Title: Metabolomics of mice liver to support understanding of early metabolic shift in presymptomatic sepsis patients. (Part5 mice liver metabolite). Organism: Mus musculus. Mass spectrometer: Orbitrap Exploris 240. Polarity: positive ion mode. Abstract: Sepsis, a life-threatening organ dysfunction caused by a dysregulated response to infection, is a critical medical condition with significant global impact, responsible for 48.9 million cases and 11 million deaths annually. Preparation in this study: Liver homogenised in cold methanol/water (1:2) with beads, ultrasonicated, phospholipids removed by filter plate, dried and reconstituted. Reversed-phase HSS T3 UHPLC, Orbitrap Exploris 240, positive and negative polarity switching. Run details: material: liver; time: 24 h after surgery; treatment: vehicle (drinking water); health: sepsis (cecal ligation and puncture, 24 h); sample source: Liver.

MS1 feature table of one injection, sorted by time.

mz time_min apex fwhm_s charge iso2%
452.044 6.70 7.2e5 3 - -
621.321 6.70 6.7e5 2 - -
469.607 6.70 6.7e5 3 3 -
811.746 6.70 6.0e5 3 3 -
452.244 6.70 5.6e5 3 - -
776.410 6.70 4.5e5 4 3 -
702.379 6.70 4.3e5 3 - -
311.164 6.70 3.9e5 3 - -
185.128 6.70 3.2e5 4 - -
701.879 6.70 2.9e5 3 - -
199.180 6.70 2.4e5 25 - -
416.249 6.70 2.3e5 3 - -
702.715 6.70 2.0e5 4 3 -
786.409 6.70 1.9e5 3 - -
601.356 6.70 1.7e5 4 - -
445.758 6.70 1.5e5 4 - -
285.122 6.70 1.5e5 7 - -
297.127 6.71 1.4e6 3 - -
670.851 6.71 9.8e5 3 2 -
554.811 6.71 7.3e5 4 2 -
354.200 6.71 7.1e5 3 - -
375.130 6.71 6.8e5 3 - -
207.057 6.71 5.9e5 3 - -
381.213 6.71 5.8e5 3 - -
582.810 6.71 5.3e5 3 - -
643.356 6.71 4.6e5 3 2 -
582.560 6.71 4.3e5 3 2 -
845.428 6.71 4.3e5 3 3 -
397.112 6.71 3.8e5 3 - -
594.312 6.71 3.7e5 3 - -
592.316 6.71 3.1e5 3 - -
468.254 6.71 2.6e5 3 3 -
634.574 6.71 2.5e5 3 - -
788.750 6.71 2.5e5 5 3 -
654.347 6.71 2.2e5 3 - -
609.563 6.71 2.2e5 3 - -
609.311 6.71 2.2e5 3 - -
681.843 6.71 2.1e5 4 - -
165.091 6.71 2.0e5 3 - -
201.123 6.71 1.7e5 4 - -
412.210 6.71 1.6e5 3 - -
179.064 6.71 1.5e5 43 - -
481.295 6.72 8.9e5 3 - -
295.115 6.72 4.1e5 3 - -
605.336 6.72 4.0e5 3 2 -
703.429 6.72 3.0e5 3 - -
674.386 6.72 2.9e5 3 - -
73.065 6.72 1.9e5 6 - -
586.313 6.72 1.8e5 3 - -
493.621 6.72 1.6e5 3 - -
627.344 6.72 1.2e5 5 - -
257.150 6.73 1.3e6 3 - -
275.160 6.73 1.0e6 4 - -
269.147 6.73 8.1e5 3 - -
275.113 6.73 6.7e5 6 - -
237.123 6.73 5.6e5 3 - -
297.142 6.73 4.0e5 3 - -
594.878 6.73 3.7e5 3 2 -
559.345 6.73 3.5e5 3 - -
435.248 6.73 3.1e5 3 - -
490.795 6.73 2.2e5 3 - -
724.005 6.73 1.6e5 3 - -
620.365 6.73 1.1e5 3 - -
318.181 6.74 9.4e5 3 - -
703.611 6.74 5.7e5 3 2 -
186.149 6.74 4.5e5 3 - -
728.872 6.74 4.2e5 3 - -
306.191 6.74 3.5e5 3 - -
357.215 6.74 3.4e5 3 - -
696.874 6.74 3.0e5 3 2 -
407.265 6.74 2.5e5 3 - -
728.621 6.74 2.4e5 4 - -
713.423 6.74 2.4e5 3 - -
696.624 6.74 2.0e5 3 2 -
408.250 6.74 1.5e5 3 - -
746.399 6.74 1.4e5 3 - -
263.142 6.75 9.3e5 2 - -
261.144 6.75 9.3e5 3 - -
309.181 6.75 6.2e5 3 - -
480.587 6.75 5.3e5 3 3 -
206.154 6.75 4.2e5 3 - -
703.357 6.75 4.2e5 3 2 -
593.667 6.75 3.7e5 3 3 -
937.477 6.75 3.7e5 3 3 -
755.896 6.75 3.5e5 3 2 -
123.117 6.75 3.0e5 3 - -
971.493 6.75 2.8e5 3 - -
588.310 6.75 2.3e5 3 - -
551.317 6.75 2.1e5 3 - -
610.326 6.75 2.0e5 5 - -
302.150 6.75 1.8e5 3 - -
928.829 6.75 1.8e5 3 - -
699.381 6.75 1.4e5 3 - -
117.055 6.75 1.1e5 4 - -
180.102 6.76 1.0e6 3 - -
566.352 6.76 9.9e5 3 2 -
710.439 6.76 9.4e5 3 2 -
588.018 6.76 8.9e5 3 3 -
132.102 6.76 8.8e5 3 - -
604.352 6.76 5.6e5 3 2 -
529.282 6.76 5.6e5 3 2 -
566.810 6.76 5.5e5 4 2 -
245.150 6.76 5.4e5 3 - -
588.995 6.76 5.3e5 3 3 -
473.961 6.76 5.2e5 3 3 -
340.260 6.76 4.7e5 3 - -
243.170 6.76 4.6e5 3 - -
764.917 6.76 4.6e5 3 - -
642.352 6.76 4.4e5 3 - -
765.169 6.76 3.3e5 3 - -
577.333 6.76 2.6e5 5 - -
460.276 6.76 2.6e5 3 - -
789.929 6.76 2.5e5 2 - -
561.819 6.76 2.5e5 3 - -
500.768 6.76 1.7e5 3 - -
743.393 6.76 1.6e5 4 - -
490.286 6.76 1.6e5 5 - -
190.086 6.76 1.5e5 12 - -
209.115 6.76 1.3e5 3 - -
502.777 6.76 1.3e5 3 - -
658.986 6.76 1.2e5 3 - -
732.376 6.76 1.1e5 5 - -
737.060 6.76 1.1e5 4 - -
519.720 6.77 1.2e6 3 2 -
301.152 6.77 1.1e6 3 - -
634.682 6.77 5.5e5 3 3 -
393.731 6.77 4.2e5 3 - -
626.388 6.77 3.3e5 3 - -
233.102 6.77 3.3e5 5 - -
310.150 6.77 3.2e5 5 - -
824.500 6.77 3.0e5 3 - -
580.825 6.77 2.7e5 2 - -
535.689 6.77 2.6e5 3 - -
800.428 6.77 2.3e5 5 - -
435.272 6.77 2.1e5 4 - -
293.123 6.77 1.9e5 4 - -
583.029 6.77 1.8e5 3 - -
616.346 6.77 1.8e5 4 - -
546.679 6.77 1.7e5 4 - -
166.086 6.77 1.4e5 3 - -
554.307 6.77 1.1e5 3 - -
550.002 6.78 1.4e6 3 3 -
303.132 6.78 6.3e5 3 - -
362.208 6.78 6.1e5 3 - -
661.136 6.78 5.4e5 3 - -
660.886 6.78 5.0e5 3 - -
309.145 6.78 4.1e5 3 - -
315.105 6.78 3.8e5 6 - -
291.134 6.78 3.7e5 3 - -
660.635 6.78 3.6e5 3 - -
613.333 6.78 3.3e5 3 1 -
782.953 6.78 2.3e5 2 - -
734.375 6.78 2.1e5 3 - -
692.815 6.78 2.1e5 3 - -
529.309 6.78 1.8e5 3 - -
530.330 6.79 6.7e5 3 - -
572.816 6.79 4.7e5 3 2 -
193.143 6.79 3.7e5 6 - -
684.385 6.79 2.1e5 3 - -
571.796 6.79 2.1e5 3 - -
652.013 6.79 2.1e5 5 - -
498.292 6.79 1.3e5 3 - -
796.436 6.79 1.2e5 3 - -
306.145 6.81 8.3e5 3 - -
401.276 6.81 7.4e5 3 - -
677.858 6.81 6.1e5 3 2 -
640.328 6.81 4.1e5 3 - -
423.258 6.81 2.7e5 3 - -
215.125 6.81 2.1e5 6 - -
117.091 6.81 2.1e5 7 - -
435.228 6.81 2.0e5 3 - -
88.021 6.81 1.9e5 3 - -
688.850 6.81 1.8e5 3 - -
330.239 6.82 1.4e6 3 - -
318.181 6.82 1.4e6 3 1 -
643.661 6.82 5.5e5 3 3 -
352.221 6.82 4.9e5 3 - -
316.212 6.82 3.6e5 3 - -
299.139 6.82 3.3e5 3 - -
594.316 6.82 2.7e5 3 - -
835.118 6.82 2.7e5 3 3 -
835.287 6.82 2.1e5 3 - -
522.306 6.82 1.8e5 3 - -
629.287 6.82 1.7e5 3 - -
488.308 6.82 1.6e5 3 - -
311.207 6.82 1.4e5 3 - -
328.233 6.82 1.3e5 4 - -
127.075 6.82 1.2e5 10 - -
847.468 6.83 9.5e5 3 2 -
565.315 6.83 7.4e5 3 3 -
681.705 6.83 6.9e5 3 3 -
839.473 6.83 4.3e5 3 2 -
533.314 6.83 4.1e5 3 - -
372.189 6.83 2.9e5 4 - -
716.104 6.83 2.2e5 3 - -
652.348 6.83 1.9e5 5 - -
495.822 6.84 9.6e5 3 2 -
249.127 6.84 8.4e5 3 - -
608.386 6.84 8.1e5 3 1 -
556.801 6.84 4.4e5 3 - -
350.207 6.84 4.3e5 5 - -
696.797 6.84 3.9e5 3 - -
652.733 6.84 2.8e5 3 - -
603.345 6.84 2.6e5 3 - -
107.085 6.84 2.2e5 5 - -
125.096 6.84 2.1e5 18 - -
696.397 6.84 1.8e5 3 - -
135.080 6.84 1.7e5 3 - -
631.817 6.85 1.1e6 3 2 -
854.477 6.85 7.1e5 3 2 -
188.128 6.85 6.6e5 3 - -
569.986 6.85 5.4e5 3 3 -
714.903 6.85 4.6e5 3 2 -
498.832 6.85 4.0e5 3 2 -
714.388 6.85 3.8e5 3 3 -
387.261 6.85 3.6e5 3 - -
232.154 6.85 3.2e5 3 - -
718.885 6.85 3.1e5 3 - -
153.091 6.85 3.0e5 5 - -
152.107 6.85 3.0e5 3 - -
302.208 6.85 2.8e5 6 - -
390.731 6.85 2.5e5 3 - -
202.144 6.85 2.5e5 3 - -
399.697 6.85 2.3e5 3 - -
211.133 6.85 1.7e5 15 - -
572.338 6.85 1.3e5 4 - -
758.918 6.85 1.3e5 3 - -
290.150 6.86 8.7e5 3 - -
515.737 6.86 6.0e5 2 - -
635.168 6.86 4.0e5 3 - -
635.371 6.86 1.9e5 3 - -
723.432 6.86 1.8e5 4 - -
668.364 6.86 1.8e5 3 - -
794.211 6.86 1.8e5 3 - -
654.362 6.86 1.3e5 3 - -
648.365 6.86 1.2e5 3 - -
514.335 6.87 1.2e6 3 - -
320.161 6.87 1.1e6 3 - -
226.141 6.87 1.1e6 5 - -
155.107 6.87 8.3e5 5 - -
623.317 6.87 7.8e5 3 2 -
571.356 6.87 5.8e5 3 - -
504.787 6.87 5.6e5 3 2 -
472.313 6.87 4.7e5 3 - -
488.814 6.87 4.5e5 3 - -
173.117 6.87 4.2e5 5 - -
556.320 6.87 4.1e5 3 - -
521.240 6.87 4.0e5 3 2 -
664.304 6.87 4.0e5 3 2 -
556.069 6.87 3.3e5 3 - -
668.113 6.87 2.5e5 3 - -
683.382 6.87 2.1e5 3 - -
187.133 6.87 1.3e5 3 - -
652.413 6.88 5.4e5 3 - -
109.101 6.88 4.1e5 6 - -
435.215 6.88 3.7e5 3 2 -
326.709 6.88 3.7e5 3 - -
741.091 6.88 3.4e5 3 - -
703.291 6.88 2.5e5 3 - -
708.401 6.88 1.7e5 3 - -
809.751 6.88 1.4e5 3 - -
594.807 6.89 1.1e6 3 2 -
381.211 6.89 8.1e5 3 - -
757.144 6.89 7.5e5 3 2 -
718.722 6.89 7.2e5 3 3 -
443.287 6.89 6.8e5 3 - -
873.486 6.89 6.3e5 3 1 -
575.354 6.89 6.2e5 3 2 -
781.209 6.89 5.0e5 3 - -
631.995 6.89 3.9e5 3 - -
403.234 6.89 3.8e5 3 - -
761.089 6.89 3.7e5 3 3 -
781.097 6.89 3.6e5 3 3 -
703.191 6.89 3.4e5 3 - -
589.987 6.89 3.1e5 3 - -
373.245 6.89 3.0e5 4 - -
548.811 6.89 2.4e5 3 - -
695.703 6.89 2.4e5 5 - -
571.068 6.89 2.3e5 3 - -
878.731 6.89 2.3e5 3 - -
780.984 6.89 2.2e5 3 3 -
413.276 6.89 1.8e5 3 - -
372.259 6.89 1.4e5 3 - -
696.870 6.91 8.0e5 3 2 -
756.896 6.91 4.8e5 4 2 -
709.385 6.91 4.1e5 5 - -
316.223 6.91 4.1e5 5 - -
708.715 6.91 4.1e5 3 - -
140.107 6.91 3.6e5 3 - -
95.085 6.91 3.5e5 7 - -
571.319 6.91 3.0e5 3 - -
763.444 6.91 2.4e5 3 - -
741.907 6.91 2.3e5 3 - -
878.862 6.91 2.1e5 3 - -
332.218 6.91 2.0e5 4 - -
456.282 6.92 1.1e6 3 - -
331.163 6.92 4.5e5 3 - -
696.437 6.92 4.5e5 3 1 -
357.236 6.92 3.7e5 3 - -
756.397 6.92 2.1e5 5 - -
338.205 6.92 1.9e5 4 - -
128.107 6.92 1.3e5 10 - -
395.227 6.92 1.1e5 3 - -
784.753 6.93 8.8e5 3 3 -
173.081 6.93 4.6e5 3 - -
556.758 6.93 3.5e5 3 - -
234.134 6.93 2.9e5 3 - -
374.229 6.93 2.0e5 5 - -
811.669 6.93 1.6e5 3 - -
536.315 6.93 1.4e5 3 - -
463.726 6.94 6.0e5 3 - -
364.222 6.94 4.0e5 6 - -
575.337 6.94 2.5e5 3 - -
759.422 6.94 2.4e5 7 - -
435.260 6.94 2.2e5 3 - -
498.804 6.94 1.9e5 4 - -
811.872 6.94 1.9e5 3 - -
237.170 6.94 1.1e5 5 - -
540.213 6.95 1.3e6 3 - -
530.830 6.95 1.3e6 3 2 -
276.181 6.95 1.1e6 3 - -
360.213 6.95 7.0e5 3 - -
399.261 6.95 6.2e5 3 - -
665.381 6.95 6.1e5 3 3 -
379.249 6.95 5.5e5 3 - -
343.165 6.95 5.5e5 3 - -
585.988 6.95 5.3e5 3 3 -
689.712 6.95 5.0e5 3 3 -
733.085 6.95 4.9e5 3 3 -
878.478 6.95 3.5e5 3 2 -
831.793 6.95 3.0e5 3 - -
813.090 6.95 2.9e5 3 - -
526.300 6.95 2.6e5 3 - -
662.855 6.95 2.3e5 3 2 -
503.228 6.95 2.2e5 3 - -
661.880 6.95 2.0e5 5 - -
408.250 6.95 2.0e5 3 - -
421.243 6.95 1.6e5 3 - -
808.964 6.96 1.3e6 3 2 -
769.203 6.96 1.1e6 3 - -
593.682 6.96 5.2e5 3 3 -
294.179 6.96 4.2e5 3 - -
227.175 6.96 3.9e5 3 - -
615.564 6.96 3.0e5 3 - -
272.197 6.96 2.8e5 3 - -
747.608 6.96 1.4e5 3 - -
768.953 6.97 9.3e5 3 2 -
180.102 6.97 8.4e5 3 - -
768.702 6.97 6.4e5 3 - -
615.364 6.97 4.0e5 3 - -
453.344 6.97 3.3e5 3 - -
933.700 6.97 2.9e5 4 - -
798.415 6.97 2.8e5 3 - -
115.075 6.97 2.5e5 14 - -
615.164 6.97 2.2e5 3 - -
317.125 6.97 2.1e5 5 - -
440.266 6.98 8.6e5 3 2 -
435.240 6.98 7.9e5 3 - -
933.407 6.98 7.3e5 4 - -
933.288 6.98 6.1e5 3 - -
933.348 6.98 5.9e5 3 - -
514.324 6.98 5.7e5 3 - -
639.848 6.98 5.7e5 3 2 -
933.465 6.98 5.1e5 3 - -
346.234 6.98 5.1e5 4 - -
415.292 6.98 4.7e5 4 - -
933.524 6.98 4.3e5 4 - -
933.227 6.98 3.7e5 4 - -
84.960 6.98 2.4e5 91 - -
881.718 6.98 2.2e5 3 - -
842.444 6.98 2.0e5 3 - -
632.335 6.98 1.9e5 3 - -
771.159 6.98 1.7e5 4 - -
311.142 6.99 8.0e5 3 - -
197.117 6.99 7.2e5 3 - -
401.262 6.99 6.1e5 3 2 -
237.110 6.99 5.8e5 3 - -
765.170 6.99 5.0e5 5 - -
215.128 6.99 4.3e5 4 - -
933.583 6.99 3.0e5 4 - -
902.474 6.99 2.8e5 3 - -
232.154 6.99 2.4e5 3 - -
557.283 6.99 2.3e5 4 - -
127.112 6.99 1.8e5 3 - -
281.196 6.99 1.6e5 3 - -
828.354 6.99 1.3e5 5 - -
388.254 6.99 1.1e5 8 - -
708.874 7.00 1.3e6 3 - -
708.803 7.00 1.3e6 3 - -
320.207 7.00 1.3e6 3 - -
901.839 7.00 1.2e6 3 - -
826.603 7.00 1.2e6 3 - -
709.018 7.00 1.2e6 3 - -
708.946 7.00 1.2e6 3 - -
902.201 7.00 1.2e6 3 - -
763.096 7.00 1.1e6 3 - -
823.795 7.00 1.1e6 3 3 -
902.293 7.00 1.1e6 3 - -
763.710 7.00 1.0e6 3 - -
827.269 7.00 9.7e5 3 - -
